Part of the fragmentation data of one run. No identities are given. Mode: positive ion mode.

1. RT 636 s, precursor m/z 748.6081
Top	184.0705
Mid	605.5411,185.0730,606.5448,607.5510
Low	124.9969,135.1141,308.2944,339.2813,112.1185

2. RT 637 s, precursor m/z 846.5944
Top	661.5909,184.0663
High	662.5939
Mid	339.2768,663.5989,352.2717,659.5730,155.0042,265.2370,844.7016

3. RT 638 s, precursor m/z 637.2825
Top	637.2846
Mid	581.2230,449.1328,184.0654,239.0322,450.1349,264.2558,287.1272,393.0726,213.0584

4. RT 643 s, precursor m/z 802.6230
Top	184.0703
Mid	185.0730,661.6058,620.5200,605.5476,619.5443,662.6098,124.9988,603.5258
Low	660.5905

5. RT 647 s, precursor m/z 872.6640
Top	184.0789,687.6484
High	688.6531,689.6588
Mid	208.0022,339.2941,265.2601,690.6733,140.0753,477.4510

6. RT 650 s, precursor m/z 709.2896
Top	709.2886
High	184.0773
Mid	45.9414,294.1636,566.6058,411.1635,95.0872,284.2724,302.1749,490.2661

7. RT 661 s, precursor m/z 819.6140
Top	184.0771
Mid	633.5937,185.0800,634.6003
Low	186.0818,635.6012,125.0028

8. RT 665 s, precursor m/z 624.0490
Top	622.0453
Mid	540.0185,478.0032
Low	558.0301,393.9820,624.0459,351.9703,455.9984,331.9598,476.0053

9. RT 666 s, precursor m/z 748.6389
Top	184.0769
Mid	605.5647,185.0799,606.5679
Low	748.6391,125.0016,310.3217,607.5797,608.5760,265.2627

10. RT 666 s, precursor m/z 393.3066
Top	184.0770,264.2742
High	149.0252
Mid	265.2724,236.2404,393.3084,125.0034,176.9880,185.0790,281.1837

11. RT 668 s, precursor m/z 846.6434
Top	661.6295,184.0773,662.6331
Mid	663.6321,352.2930,339.3024,659.6089,660.6131,265.2581,397.3787

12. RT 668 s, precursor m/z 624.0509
Top	622.0457
Mid	540.0211,478.0011
Low	393.9812,476.0078,558.0302,455.9969,624.0479,415.9841,541.0266

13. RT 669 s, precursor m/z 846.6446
Top	184.0773,661.6302,662.6342
Mid	659.6114,663.6400,185.0811,352.2956,660.6216,265.2604,323.3404

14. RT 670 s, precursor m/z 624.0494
Top	622.0473
Mid	540.0203,478.0009
Low	558.0311,455.9971,393.9797,624.0536,415.9828,476.0067,413.9865

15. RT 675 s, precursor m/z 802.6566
Top	184.0782
Mid	661.6339,605.5747,185.0809,95.0868,662.6318,619.5787,621.5621
Low	659.6183,125.0034

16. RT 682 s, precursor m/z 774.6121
Top	184.0737
High	633.5831
Mid	634.5841,185.0751,339.2896,340.2931,337.3295,635.5967
Low	631.5679,219.1749

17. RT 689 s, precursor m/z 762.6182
Top	184.0778
Mid	577.5323,185.0814,186.0802,760.5989
Low	339.2897,575.5226,73.8856,578.5362,169.0382

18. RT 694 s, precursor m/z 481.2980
Top	481.2961
High	184.0789
Mid	274.1495,169.8824,384.1975,259.9549,156.9255,224.0849,127.1175,341.3107

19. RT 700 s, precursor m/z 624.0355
Top	622.0297
Mid	540.0054,477.9877
Low	624.0363,558.0165,331.9504,393.9694,475.9911,455.9861,415.9724

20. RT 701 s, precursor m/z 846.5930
Top	661.5896,184.0667
High	659.5728,662.5927
Mid	660.5771,339.2766,663.5976,185.0709,352.2707,265.2440

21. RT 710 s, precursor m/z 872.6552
Top	184.0776
High	687.6467,689.6674
Mid	688.6461,208.0012,349.3474,690.6705,185.0784,339.2951,155.0175

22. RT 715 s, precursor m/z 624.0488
Top	622.0462
Mid	540.0192,558.0323
Low	478.0013,393.9807,476.0090,455.9987,624.0491,331.9632,541.0199

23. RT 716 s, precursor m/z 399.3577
Top	184.0760,264.2746
Mid	265.2805,172.1382,266.2772,270.9948,355.2783,88.9959,131.9586,201.0011

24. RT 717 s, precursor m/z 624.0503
Top	622.0460
Mid	540.0204,478.0014,476.0070,393.9810
Low	456.0021,558.0342,413.9884,624.0511,415.9820

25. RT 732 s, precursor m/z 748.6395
Top	184.0771
High	605.5633
Mid	606.5668,604.5534,746.6202,361.2767
Low	185.0799,748.6365,308.3023,203.1882

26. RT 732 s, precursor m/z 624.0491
Top	622.0462
Mid	540.0213,478.0024,558.0300
Low	393.9802,415.9821,455.9997,624.0540,413.9865,476.0060

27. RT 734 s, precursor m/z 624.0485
Top	622.0461
Mid	540.0195,478.0013,558.0321,393.9804
Low	455.9984,476.0069,624.0516,541.0207,289.9504

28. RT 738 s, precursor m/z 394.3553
Top	394.3550
Mid	134.0983
Low	323.2669,322.2570,184.0748,135.1012,264.2732,324.2713,282.2229,133.0891

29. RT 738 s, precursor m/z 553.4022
Top	313.1857,553.3962
High	314.1891
Mid	315.1826,263.2053,121.1066,164.9429,316.2015,320.2103,492.2747

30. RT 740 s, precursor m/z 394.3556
Top	394.3557
Mid	134.0986
Low	323.2688,322.2594,135.1002,184.0771,324.2709,282.2253,118.0665,280.3401

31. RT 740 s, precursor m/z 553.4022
Top	313.1879
High	553.3966
Mid	314.1915,263.2067,448.7281,231.2183,340.2016,263.2484,307.0239,385.2005

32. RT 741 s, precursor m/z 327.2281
Top	327.2279
Mid	325.2103,284.2894,180.8680,187.0662,148.0255,256.8779,202.8587,121.0638,124.0810

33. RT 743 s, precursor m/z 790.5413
Top	605.5359,184.0677
High	606.5380
Mid	607.5431,265.2467,603.5226,267.2614,341.2922,124.9958,109.0979

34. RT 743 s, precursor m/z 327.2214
Top	327.2200
Mid	256.2556,168.0928,283.1652,210.8742,283.1251,233.7869,186.2174,220.8648,284.2982

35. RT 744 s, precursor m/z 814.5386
Top	184.0682
High	207.9924
Mid	629.5344,633.5680,630.5386,605.5336,341.2974,185.0706,632.5485,631.5450

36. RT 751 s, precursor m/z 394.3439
Top	394.3447
High	184.0703
Mid	264.2683,134.0983,156.9751,189.0021,323.2578,351.1979,149.0204,198.0972

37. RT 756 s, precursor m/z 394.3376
Top	394.3407
Mid	264.2596,149.0173,184.0697,158.9904,134.0908,323.2534,189.0260,160.9697,137.0608

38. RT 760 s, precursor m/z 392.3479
Top	134.0991,149.0265
High	78.0431
Mid	185.0108,149.0544,264.2703,184.0750,150.0291,323.3016,305.1041

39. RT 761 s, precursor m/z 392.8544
Top	184.0780,134.0984,251.2545
High	148.1208,149.0293,201.1321,350.2530,98.9876,335.0226,350.3892

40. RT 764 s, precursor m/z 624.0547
Top	622.0502
Mid	540.0248,558.0365
Low	478.0042,624.0499,393.9836,456.0028,476.0102,541.0297,331.9625

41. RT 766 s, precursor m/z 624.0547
Top	622.0504
Mid	540.0231,478.0041,393.9827
Low	558.0336,456.0018,624.0554,476.0100,413.9911,457.9955

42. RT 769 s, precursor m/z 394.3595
Top	394.3610
Mid	134.0975,143.0068,184.0750,349.2490,174.9991,111.9027,392.3499,364.1705,150.0360

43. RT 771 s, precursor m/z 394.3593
Top	394.3599
Mid	134.1002,303.2387,179.0430,209.1548,350.6606,390.2578,166.0648,265.2806,107.0629

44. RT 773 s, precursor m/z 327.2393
Top	327.2394
Mid	186.2279,325.2195,286.9142,221.1490,141.0789,180.1082,118.9625,225.2115,243.2026

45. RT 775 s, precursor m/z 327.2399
Top	327.2391
Mid	158.9718,186.2287,148.0891,215.8950,267.1809,165.1201,52.9321,124.0952,155.0884

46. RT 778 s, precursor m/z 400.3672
Top	400.3670
High	184.0786
Mid	172.1361,264.2791,115.9676,195.1462,123.1152,309.1614,185.0806,339.9951

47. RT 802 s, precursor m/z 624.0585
Top	622.0534
Mid	540.0267,558.0354,476.0115,393.9878
Low	624.0585,351.9787,415.9864,331.9659,456.0053

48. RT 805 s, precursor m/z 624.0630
Top	622.0551
Mid	540.0295
Low	393.9869,476.0136,558.0414,624.0563,456.0071,351.9735,478.0097,479.0091

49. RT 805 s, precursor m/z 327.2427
Top	327.2434
Mid	186.2280,325.2290,144.0856,316.8145,158.9705,245.0628,261.9105,106.8727,158.9911

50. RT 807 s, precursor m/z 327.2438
Top	327.2424
Mid	325.2244,230.8747,243.8910,245.8869,158.0151,166.1046,222.8845,105.0699,144.9148

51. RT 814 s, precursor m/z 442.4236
Top	442.4244
Mid	327.2386,323.3179,201.1354,231.1734,235.1223,253.1971,259.1979,273.1587,271.1648

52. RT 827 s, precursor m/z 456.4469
Top	456.4451
Mid	204.0772,319.2477,362.3578,199.1939,413.2727,322.1817,373.2533,323.2316,439.4576

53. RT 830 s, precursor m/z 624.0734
Top	622.0643
Mid	540.0358,558.0530,413.9976,458.0121,476.0252,393.9959
Low	331.9746,125.9996,227.9412

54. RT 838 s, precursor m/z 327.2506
Top	327.2508
Mid	325.2344,215.9026,232.8699,142.1272,165.1725,243.9000,230.8802,187.1234,186.2391

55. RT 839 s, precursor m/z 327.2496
Top	327.2522
Mid	325.2335,186.2319,116.9758,148.0980,224.8731,236.1358,232.8816,284.3136,124.0898

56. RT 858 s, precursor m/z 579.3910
Top	579.3893
Mid	368.1898,373.2579,232.9223,327.2465,445.2781,299.1654,208.9759,257.7905,449.2552

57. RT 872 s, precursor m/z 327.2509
Top	327.2500
Mid	192.8858,217.8965,325.2291,263.9089,230.8832,97.0758,186.8815,201.1473,207.1172

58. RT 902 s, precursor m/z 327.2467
Top	327.2451
Mid	158.9729,215.9009,325.1913,121.1061,325.2293,159.0880,210.8924,126.9711,220.8857

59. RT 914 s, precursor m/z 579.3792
Top	579.3776
Mid	251.1417,327.2369,419.0266,265.9133,299.2014,279.9716,174.0250,345.1490,576.3815

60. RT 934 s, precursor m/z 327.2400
Top	327.2403
Mid	217.8975,115.9679,210.8890,158.9715,233.9073,236.9057,131.0914,215.9312,234.9089

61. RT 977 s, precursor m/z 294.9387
Top	117.9601
High	115.9630,172.0867
Mid	208.8871,158.9626,237.1175,131.0570,211.9470,213.1140,135.9722

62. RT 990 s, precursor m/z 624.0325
Top	622.0287
Mid	540.0046,477.9889,558.0157
Low	624.0328,413.9745,475.9942,455.9865,393.9690,331.9530

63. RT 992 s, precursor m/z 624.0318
Top	622.0289
Mid	540.0048,477.9887
Low	558.0161,393.9705,455.9854,475.9934,624.0347,415.9713,351.9590

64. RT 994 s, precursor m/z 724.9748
Top	701.9656,703.9575
High	683.9553,712.9678
Mid	711.9628,539.1163,713.9537,622.0447,602.0244,704.1196

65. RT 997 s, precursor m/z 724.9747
Top	701.9635
High	703.9579,713.9523,711.9520
Mid	702.9592,712.9579,602.0238,179.0182,560.9941,202.8936

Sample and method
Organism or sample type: Homo sapiens
Acquired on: maXis
Study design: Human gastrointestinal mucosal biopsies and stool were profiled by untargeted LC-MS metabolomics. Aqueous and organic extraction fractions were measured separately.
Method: organic extract, maXis
Material: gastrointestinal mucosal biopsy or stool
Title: Human dataset
Repository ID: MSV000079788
